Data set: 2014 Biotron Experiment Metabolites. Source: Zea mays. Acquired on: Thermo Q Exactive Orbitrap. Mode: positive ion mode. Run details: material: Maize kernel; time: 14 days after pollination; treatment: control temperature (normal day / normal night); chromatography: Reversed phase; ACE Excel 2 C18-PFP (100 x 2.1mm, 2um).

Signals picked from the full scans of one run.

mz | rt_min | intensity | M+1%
120.0561 | 0.04 | 3.0e7 | 7
79.0299 | 0.04 | 6.3e6 | 4
162.0857 | 0.04 | 5.4e6 | 4
92.0377 | 0.04 | 4.5e6 | -
95.0566 | 0.04 | 3.4e6 | -
127.0732 | 0.07 | 4.4e7 | -
112.0626 | 0.07 | 3.6e7 | -
126.0783 | 0.07 | 2.1e7 | -
125.0829 | 0.07 | 9.7e6 | -
85.0518 | 0.07 | 8.2e6 | -
153.0889 | 0.07 | 7.4e6 | -
124.0625 | 0.07 | 6.8e6 | -
140.0575 | 0.07 | 6.6e6 | -
98.0722 | 0.07 | 6.1e6 | -
112.0515 | 0.07 | 6.0e6 | -
84.0566 | 0.07 | 5.0e6 | -
123.0670 | 0.07 | 3.8e6 | -
86.0359 | 0.07 | 3.7e6 | -
150.0783 | 0.07 | 3.6e6 | -
126.0669 | 0.07 | 3.3e6 | -
153.0776 | 0.07 | 2.8e6 | -
129.0543 | 0.07 | 2.1e6 | -
101.0717 | 0.07 | 8.8e6 | -
434.2305 | 0.07 | 5.5e6 | -
110.0207 | 0.09 | 1.1e9 | -
182.9853 | 0.09 | 3.1e8 | 4
98.5128 | 0.09 | 2.5e8 | -
110.5216 | 0.09 | 1.1e8 | 7
111.0206 | 0.09 | 1.0e8 | -
109.0234 | 0.09 | 6.7e7 | -
154.9904 | 0.09 | 6.2e7 | 3
141.9587 | 0.09 | 4.8e7 | 2
112.0183 | 0.09 | 3.9e7 | -
328.9151 | 0.09 | 3.8e7 | 9
109.5228 | 0.09 | 3.5e7 | -
102.0346 | 0.09 | 3.2e7 | -
113.9641 | 0.09 | 1.9e7 | -
180.9902 | 0.09 | 1.8e7 | -
287.8894 | 0.09 | 1.7e7 | -
97.5152 | 0.09 | 1.7e7 | -
99.0144 | 0.09 | 1.3e7 | -
224.0119 | 0.09 | 1.3e7 | 7
181.9886 | 0.09 | 1.1e7 | -
98.0144 | 0.09 | 8.7e6 | -
90.0091 | 0.09 | 8.7e6 | -
300.9204 | 0.09 | 7.2e6 | -
186.9810 | 0.09 | 6.8e6 | -
138.9956 | 0.09 | 6.2e6 | -
200.9959 | 0.09 | 6.1e6 | -
99.5129 | 0.09 | 6.0e6 | -
119.0259 | 0.09 | 5.3e6 | -
89.0091 | 0.09 | 5.1e6 | -
122.5476 | 0.09 | 4.7e6 | -
326.9199 | 0.09 | 4.6e6 | -
109.5248 | 0.09 | 4.5e6 | -
99.0130 | 0.09 | 4.5e6 | 5
327.9183 | 0.09 | 3.8e6 | -
152.9953 | 0.09 | 3.3e6 | -
196.0170 | 0.09 | 2.8e6 | -
91.5052 | 0.09 | 2.7e6 | -
99.0112 | 0.09 | 2.5e6 | 9
139.9634 | 0.09 | 2.5e6 | -
100.5107 | 0.09 | 2.4e6 | -
119.5234 | 0.09 | 2.2e6 | -
285.8937 | 0.09 | 2.2e6 | -
117.0282 | 0.09 | 2.0e6 | -
159.9693 | 0.09 | 7.3e6 | -
158.9615 | 0.10 | 3.5e6 | 3
199.9881 | 0.10 | 2.4e6 | -
171.9932 | 0.10 | 2.2e6 | 5
90.5266 | 0.16 | 6.9e6 | -
115.0759 | 0.16 | 1.9e6 | 6
99.5319 | 0.21 | 3.8e6 | -
90.5266 | 0.26 | 6.4e6 | -
79.0187 | 0.40 | 3.0e6 | -
90.5266 | 0.45 | 5.0e6 | -
90.5266 | 0.51 | 4.9e6 | -
140.0684 | 0.52 | 2.2e6 | -
90.5267 | 0.57 | 4.6e6 | -
88.0239 | 0.60 | 3.0e6 | -
139.9824 | 0.61 | 1.9e6 | 2
146.1656 | 0.64 | 9.3e7 | 0
129.0205 | 0.64 | 2.9e7 | -
147.1688 | 0.64 | 7.3e6 | 3
308.2188 | 0.64 | 1.9e6 | 13
86.9936 | 0.65 | 4.5e7 | 13
132.0148 | 0.65 | 5.8e6 | 2
100.0252 | 0.65 | 3.5e6 | 12
152.0365 | 0.66 | 5.9e6 | -
114.9883 | 0.66 | 5.8e6 | 3
124.0154 | 0.66 | 5.1e6 | 10
152.0100 | 0.66 | 2.8e6 | 12
155.0307 | 0.66 | 2.0e6 | 16
223.9895 | 0.66 | 2.0e6 | 25
128.0200 | 0.66 | 2.5e8 | 2
105.0042 | 0.66 | 1.8e8 | 1
110.0093 | 0.66 | 6.4e7 | 3
146.0303 | 0.66 | 6.2e7 | 12
151.0357 | 0.66 | 5.1e7 | 4
86.9936 | 0.66 | 4.7e7 | 1
